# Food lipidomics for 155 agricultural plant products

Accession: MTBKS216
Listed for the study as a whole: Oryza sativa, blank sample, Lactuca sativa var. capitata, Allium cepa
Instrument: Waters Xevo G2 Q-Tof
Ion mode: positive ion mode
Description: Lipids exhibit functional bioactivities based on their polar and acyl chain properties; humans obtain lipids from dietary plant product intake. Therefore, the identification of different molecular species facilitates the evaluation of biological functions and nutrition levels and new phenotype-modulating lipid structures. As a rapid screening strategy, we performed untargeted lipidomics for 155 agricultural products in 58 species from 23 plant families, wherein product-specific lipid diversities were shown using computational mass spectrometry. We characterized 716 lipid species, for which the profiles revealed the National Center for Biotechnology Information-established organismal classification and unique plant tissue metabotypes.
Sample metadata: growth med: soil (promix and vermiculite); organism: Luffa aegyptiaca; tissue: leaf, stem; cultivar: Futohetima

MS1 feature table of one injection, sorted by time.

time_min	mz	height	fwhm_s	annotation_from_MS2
0.22	470.226	1.2e4	2	C25H32N3O6+
0.24	454.232	8.5e3	7
0.24	484.244	4.1e3	8
0.25	501.079	2.6e3	6
0.25	339.048	2.2e3	5
0.25	184.081	1.7e3	4
0.25	123.055	1.7e3	6
0.26	163.039	1.2e4	7
0.26	325.091	9.5e3	7
0.26	104.107	4.8e3	4
0.26	181.049	2.7e3	7
0.26	433.110	2.0e3	7
0.27	136.062	1.4e4	6
0.27	300.180	6.1e3	5
0.27	359.103	3.9e3	3
0.27	289.095	2.2e3	7
0.27	177.055	2.0e3	9
0.29	291.047	1.1e4	5
0.29	259.020	2.6e3	4
0.29	189.040	2.0e3	6
0.31	251.138	1.7e4	8
0.31	275.073	2.8e3	4
0.31	447.091	1.8e3	9
0.31	308.197	1.8e3	5
0.32	470.228	8.3e3	5
0.34	202.123	4.9e3	4
0.35	203.122	1.8e3	4
0.35	165.103	3.2e3	6
0.36	171.151	1.8e3	2
0.39	217.050	5.8e3	5
0.39	247.059	1.7e3	2
0.64	269.201	1.7e4	8
0.72	225.197	2.9e3	8
0.74	225.194	1.9e3	2
0.77	218.154	3.1e3	7
0.79	202.123	2.4e3	7
0.79	269.199	8.3e3	4
0.80	267.186	3.2e4	6
0.80	268.191	1.3e4	7
0.85	227.064	3.0e3	5
0.90	293.208	1.9e3	3
0.90	293.212	1.7e3	9
0.94	324.237	2.1e3	8
1.00	453.324	2.9e3	7
1.02	452.320	9.7e3	8
1.24	277.215	3.1e3	7
1.29	316.284	6.2e3	7
1.29	309.118	8.9e3	6
1.29	161.063	2.1e3	6
1.30	105.001	2.2e3	6
1.31	279.157	2.1e3	3
1.32	149.023	4.8e3	6
1.32	279.160	2.0e3	3
1.33	518.322	4.4e3	4
1.36	518.323	3.5e3	7
1.36	281.164	3.6e3	5
1.52	546.361	2.4e3	5
1.53	532.346	9.4e3	5
1.53	537.303	4.1e3	5
1.53	497.311	3.5e3	6
1.53	261.221	1.9e3	4
1.53	515.322	1.8e3	5
1.54	353.268	1.4e4	5
1.54	318.299	5.3e3	6
1.54	409.272	3.0e3	5
1.54	574.392	1.8e3	6
1.54	335.258	1.8e3	5
1.59	1037.819	2.0e3	4
1.60	1037.320	3.8e3	4
1.61	1037.071	2.9e3	3
1.62	520.338	5.4e3	8
1.74	409.275	2.0e3	4
1.76	1033.319	2.4e3	4
1.77	1033.067	2.2e3	3
1.79	274.156	2.9e3	1
1.82	856.526	1.8e3	5
1.83	505.324	4.3e3	4
1.83	532.354	2.1e3	4
1.84	504.322	1.5e4	4
1.84	487.295	5.9e3	4
1.84	518.336	2.5e3	4
1.84	546.367	4.5e3	4
1.84	228.235	4.0e3	4
1.84	545.352	3.9e3	5
1.85	742.468	8.1e3	6
1.85	228.233	4.1e3	5
1.87	747.424	3.2e3	6
1.88	743.473	3.3e3	6
1.88	601.424	1.8e3	21
1.88	763.418	2.2e3	6
1.90	758.465	9.9e3	5
1.91	740.454	1.5e4	5
1.91	745.412	3.7e3	6
1.94	496.338	6.5e3	5
1.94	1018.586	2.9e3	4
1.95	454.291	3.1e3	4
2.00	1033.316	2.2e4	4
2.00	1033.064	1.6e4	4
2.00	1033.817	1.3e4	4
2.00	1032.816	8.5e3	4
2.00	393.280	2.6e3	4
2.00	1376.758	2.3e3	4
2.02	353.268	1.4e4	5
2.02	375.262	6.5e3	4
2.02	261.221	4.2e3	4
2.02	274.159	2.8e3	4
2.02	370.296	2.5e3	5
2.02	384.311	1.8e3	5
2.02	335.260	1.7e3	4
2.06	619.432	1.5e4	4
2.06	618.426	1.2e4	5
2.07	686.444	3.2e3	6
2.10	889.531	1.9e3	4
2.10	611.211	1.7e3	2
2.14	1029.321	4.6e4	4
2.14	1029.071	3.9e4	4
2.14	1028.820	1.7e4	4
2.14	1371.429	5.4e3	4
2.14	1033.572	2.8e3	6
2.14	1033.828	2.4e3	7
2.15	788.514	3.2e3	6
2.15	1032.577	1.8e3	5
2.17	856.540	2.0e4	5
2.17	840.543	1.1e4	5
2.17	838.533	5.2e3	5
2.17	609.451	3.2e3	4
2.17	861.494	2.9e3	5
2.17	822.527	2.4e3	5
2.17	824.546	1.7e3	4
2.19	566.380	1.7e5	5
2.19	629.260	6.0e3	4
2.19	383.317	5.1e3	5
2.19	787.498	1.8e3	7
2.21	628.249	2.6e3	6
2.22	712.460	2.4e3	6
2.26	758.502	3.1e3	5
2.28	599.408	3.3e3	8
2.29	263.237	4.6e3	4
2.29	337.272	2.2e3	6
2.31	315.252	4.0e4	4
2.31	355.283	4.9e3	5
2.31	377.268	1.8e3	5
2.32	259.190	2.4e3	5
2.32	301.233	1.9e3	5
2.36	726.476	2.4e4	5
2.36	731.431	8.5e3	3
2.36	529.385	3.4e3	3
2.36	547.400	1.7e3	5
2.37	1162.999	5.4e3	4
2.37	646.458	3.1e3	6
2.39	256.263	2.8e4	5
2.39	618.425	3.5e3	3
2.40	743.431	3.5e3	4
2.40	559.396	3.3e3	6
2.41	738.476	7.4e3	5
2.41	721.449	4.1e3	5
2.43	772.515	3.1e3	5
2.43	784.472	2.0e3	5
2.43	524.371	2.0e3	6
2.51	313.273	2.2e3	5
2.56	1158.333	3.8e4	6
2.56	1158.667	3.1e4	6
2.56	1157.664	2.2e4	6
2.58	601.421	2.1e5	8	C40H57O4+
2.58	600.415	8.2e4	13
2.58	583.412	6.2e4	8
2.58	565.401	2.0e4	8
2.58	181.124	6.7e3	8
2.58	599.408	6.3e3	7
2.61	599.403	8.6e3	8
2.61	617.417	3.8e3	12
2.63	357.299	2.4e3	4
2.63	828.535	1.7e3	5
2.64	820.546	8.6e3	9
2.64	824.545	7.0e3	11
2.64	840.543	5.8e3	6
2.64	419.780	2.8e3	6
2.64	786.489	2.5e3	6
2.65	822.549	1.9e3	6
2.67	607.290	2.7e3	7
2.69	282.221	2.8e4	4
2.71	1072.213	3.4e3	5
2.71	602.350	1.7e3	8
2.73	601.422	4.5e5	5	C40H57O4+
2.73	986.601	1.7e4	6
2.73	221.154	1.9e3	7
2.73	773.522	1.7e3	6
2.75	970.604	6.2e3	6
2.75	991.552	2.0e3	7
2.79	810.526	2.6e3	6
2.79	804.530	1.8e3	6
2.81	284.295	3.8e4	4
2.81	762.491	5.6e3	4
2.83	822.561	8.6e3	7
2.85	420.788	3.0e3	9
2.87	442.293	1.7e3	6
2.89	848.576	1.2e4	6
2.89	433.796	4.7e3	7
2.89	441.794	2.3e3	8
2.91	432.786	1.9e3	6
2.93	310.310	1.9e3	9
2.93	410.776	1.7e3	8
2.95	812.547	2.8e3	10
2.96	824.550	8.4e4	5
2.96	829.503	6.0e3	5
2.96	866.585	2.5e3	7
2.96	865.583	2.2e3	6
2.96	796.543	1.8e3	9
3.00	808.554	3.3e4	6
3.00	773.517	3.0e4	6
3.00	611.465	2.5e4	6
3.00	806.536	2.2e4	9
3.00	590.441	1.7e4	5
3.00	789.515	1.1e4	6
3.00	813.521	7.0e3	7
3.00	393.349	6.4e3	7
3.00	627.462	4.4e3	6
3.00	609.451	4.1e3	6
3.00	755.508	2.6e3	5
3.00	756.505	2.1e3	6
3.00	827.566	2.0e3	7
3.00	411.362	1.9e3	7
3.03	836.584	1.8e3	7
3.05	600.416	3.9e4	6
3.05	794.524	1.7e3	4
3.06	800.549	2.4e3	8
3.07	850.593	1.0e4	12
3.07	964.621	3.4e3	3
3.07	434.805	3.2e3	7
3.10	413.780	2.0e3	7
3.13	585.428	1.8e5	7	C40H57O3+
3.13	567.419	8.7e4	8
3.13	391.284	5.7e4	7
3.13	149.023	1.6e4	7
3.13	181.122	1.0e4	13
3.13	279.160	6.6e3	8
3.13	167.033	6.1e3	7
3.13	788.546	4.5e3	12
3.13	450.353	2.9e3	7
3.13	209.082	2.1e3	9
3.13	814.561	1.9e3	13
3.17	584.421	4.1e4	8
3.17	279.157	3.5e3	13
3.17	424.791	2.6e3	9
3.19	371.315	3.9e3	9
3.19	796.548	2.3e3	9
3.21	856.523	1.3e5	6	C45H78NO12S+
3.21	826.592	2.0e4	6
3.21	430.802	5.7e3	11
3.21	422.806	3.4e3	8
3.21	806.529	3.2e3	9
3.25	784.548	4.1e4	10
3.25	409.778	3.4e3	9
3.25	401.782	3.2e3	9
3.29	592.456	2.2e4	9
3.29	312.326	1.2e4	7
3.29	575.429	9.9e3	7
3.29	395.366	8.0e3	12
3.29	790.554	3.5e3	16
3.34	840.582	9.2e3	12
3.34	738.508	6.2e3	5
3.34	832.522	1.7e3	7
3.36	338.341	3.0e4	5
3.36	789.535	3.2e3	10
3.36	627.493	3.2e3	7
3.36	772.546	2.9e3	18
3.36	828.584	2.8e3	18
3.36	750.505	2.5e3	5
3.36	594.464	1.8e3	16
3.36	425.798	1.7e3	11
3.37	798.557	2.8e3	21
3.37	820.526	2.7e3	11
3.37	823.572	2.2e3	6
3.40	858.539	3.1e4	6
3.40	860.546	5.5e3	7
3.40	939.549	4.0e3	6
3.40	755.519	2.7e3	7
3.40	798.569	2.2e3	12
3.40	861.531	2.1e3	6
3.46	953.560	2.4e4	11
3.46	549.409	4.1e3	7
3.46	338.281	2.7e3	9
3.48	551.423	6.3e5	5
3.48	568.425	8.9e4	9
3.48	569.431	7.6e4	7
3.48	533.413	1.2e4	5
3.48	614.426	8.8e3	7
3.48	345.257	8.0e3	7
3.48	175.149	4.9e3	7
3.48	628.477	3.4e3	9
3.52	834.534	9.6e4	6
3.52	724.489	1.7e4	12
3.52	765.525	1.7e4	9
3.52	595.472	6.2e3	9
3.52	812.580	3.0e3	8
3.56	955.614	9.0e5	9
3.56	760.510	7.9e4	6
3.56	957.618	6.3e4	6
3.56	743.484	3.4e4	6
3.56	614.484	2.3e4	9
3.56	850.543	1.6e4	12
3.56	572.475	1.6e4	8
3.56	757.525	2.8e3	8
3.59	861.558	1.2e4	8
3.63	778.535	1.0e6	9	PC 36:6, C44H76NO8P [M+H]+
3.63	736.488	1.3e5	7	PE 36:6, C41H70NO8P [M+H]+
3.63	1525.036	8.9e3	7
3.66	573.486	5.1e4	11
3.66	745.499	4.1e4	11	C40H73O10P [M+H]+
3.66	1487.013	1.3e4	7
3.66	747.502	4.4e3	9
3.70	956.628	9.9e4	7
3.70	726.504	4.8e4	11	C40H73NO8P+
3.70	766.541	4.2e4	9
3.70	568.425	3.1e4	7
3.70	852.557	2.2e4	11
3.70	790.544	7.8e3	9
3.70	597.487	7.2e3	11
3.70	772.546	2.6e3	7
3.70	808.563	2.1e3	9
3.70	788.552	2.0e3	20
3.74	551.422	1.0e5	7
3.74	754.537	4.0e4	11
3.74	700.491	1.7e4	7
3.77	714.548	1.5e5	6
3.77	552.495	1.0e4	9
3.81	792.558	3.0e6	9
3.81	780.550	6.1e5	11	PC 36:5, C44H78NO8P [M+H]+
3.81	613.480	3.0e5	9	C39H64O5 [M+H]+
3.81	335.257	2.8e4	9
3.81	776.535	1.9e4	9
3.81	595.470	1.8e4	9
3.81	833.587	1.7e4	9
3.81	1556.079	1.5e4	15
3.81	1539.073	4.4e3	9
3.84	738.509	1.4e5	15	PE 36:5, C41H72NO8P [M+H]+
3.84	702.503	5.3e4	11
3.84	1465.024	2.9e4	9
3.84	1513.034	1.9e4	7
3.84	812.554	1.5e4	7
3.84	1478.035	1.3e4	9
3.84	742.538	1.1e4	20
3.84	685.476	9.8e3	7
3.84	784.559	7.6e3	9
3.84	864.579	2.8e3	11
3.84	781.415	2.5e3	16
3.84	777.528	2.0e3	18
3.84	601.519	1.8e3	13
3.84	688.488	1.8e3	18
3.84	1560.083	1.7e3	15
3.88	932.627	6.3e5	9
3.88	934.634	1.1e5	13
3.88	769.562	1.0e5	9
3.88	549.486	5.5e4	13
3.88	728.520	2.2e4	11
3.88	839.570	1.6e4	7
3.88	730.534	1.0e4	9
3.88	1501.043	6.5e3	18
3.88	1503.041	5.3e3	18
3.88	599.502	3.7e3	28
3.88	711.495	3.6e3	11
3.88	1453.042	3.0e3	13
3.92	764.540	1.6e5	7	PG 34:2, C40H75O10P [M+NH4]+
3.92	575.501	1.1e5	7
3.92	958.645	8.4e4	7
3.92	747.514	7.9e4	9
3.92	1494.026	1.1e4	13
3.92	1527.063	6.6e3	11
3.96	756.551	2.0e6	9	PC 34:3, C42H78NO8P [M+H]+
3.96	806.574	8.4e4	11
3.96	551.501	8.0e4	6
3.96	723.514	3.8e4	6
3.96	1479.056	2.9e4	11
3.96	1505.068	2.0e4	11
3.96	808.579	1.3e4	9
3.96	1462.018	6.0e3	11
3.96	757.369	4.4e3	19
3.96	814.604	3.6e3	8
3.96	1487.042	3.2e3	9
3.96	756.326	2.9e3	8
3.99	714.504	6.2e5	8	PE 34:3, C39H72NO8P [M+H]+
3.99	794.570	5.7e5	8
3.99	1428.005	6.4e4	6
3.99	1470.050	4.7e4	8
3.99	1496.067	2.9e4	11
3.99	1538.112	2.1e4	8
3.99	1491.047	1.9e4	6
3.99	1508.070	1.0e4	6
3.99	1437.014	9.0e3	8
3.99	1499.091	4.6e3	15
3.99	1577.134	3.8e3	11
3.99	1517.072	3.0e3	15
4.03	782.566	8.0e5	11
4.03	766.556	1.3e5	13	PG 34:1, C40H77O10P [M+NH4]+
4.03	577.517	1.0e5	6
4.03	749.530	6.4e4	8
4.03	704.520	4.2e4	8
4.03	1463.030	2.1e4	13
4.03	1469.053	1.7e4	11
4.03	1531.092	1.5e4	8
